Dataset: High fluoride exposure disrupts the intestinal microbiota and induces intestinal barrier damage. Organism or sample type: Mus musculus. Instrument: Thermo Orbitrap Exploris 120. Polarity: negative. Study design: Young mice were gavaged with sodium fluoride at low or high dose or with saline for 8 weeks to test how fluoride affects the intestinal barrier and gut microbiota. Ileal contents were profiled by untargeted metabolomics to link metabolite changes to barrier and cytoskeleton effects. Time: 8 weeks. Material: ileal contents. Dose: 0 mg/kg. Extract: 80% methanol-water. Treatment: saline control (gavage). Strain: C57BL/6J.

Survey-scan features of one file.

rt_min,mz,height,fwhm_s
0.02,88.988,1.2e6,2
0.04,88.988,1.2e6,1
0.05,146.938,1.8e6,6
0.10,88.988,1.4e6,8
0.14,89.024,3.4e6,6
0.15,146.938,1.7e6,3
0.17,146.938,1.6e6,1
0.20,112.985,5.2e5,4
0.24,88.988,1.5e6,2
0.26,88.988,1.4e6,2
0.26,146.938,1.8e6,5
0.30,146.938,1.8e6,3
0.30,88.988,1.1e6,2
0.31,89.024,3.3e6,6
0.35,101.024,9.0e5,18
0.36,88.988,1.4e6,4
0.40,88.988,1.2e6,2
0.43,88.988,1.5e6,6
0.48,146.938,1.9e6,12
0.50,294.879,5.0e5,3
0.52,170.833,1.3e6,2
0.52,172.830,8.9e5,2
0.52,168.836,7.7e5,2
0.52,418.888,4.5e5,2
0.52,304.908,1.9e6,3
0.52,386.938,7.4e5,2
0.52,262.930,6.0e5,2
0.52,275.905,5.9e5,2
0.53,88.988,9.5e5,3
0.53,148.949,7.1e5,3
0.53,289.948,6.2e5,1
0.53,130.983,4.0e5,3
0.53,288.936,3.8e5,2
0.53,174.956,8.1e5,3
0.53,405.008,5.6e5,1
0.53,291.028,2.5e6,1
0.53,359.178,2.2e6,1
0.53,373.058,1.8e6,1
0.53,436.126,1.2e6,1
0.53,391.127,1.1e6,1
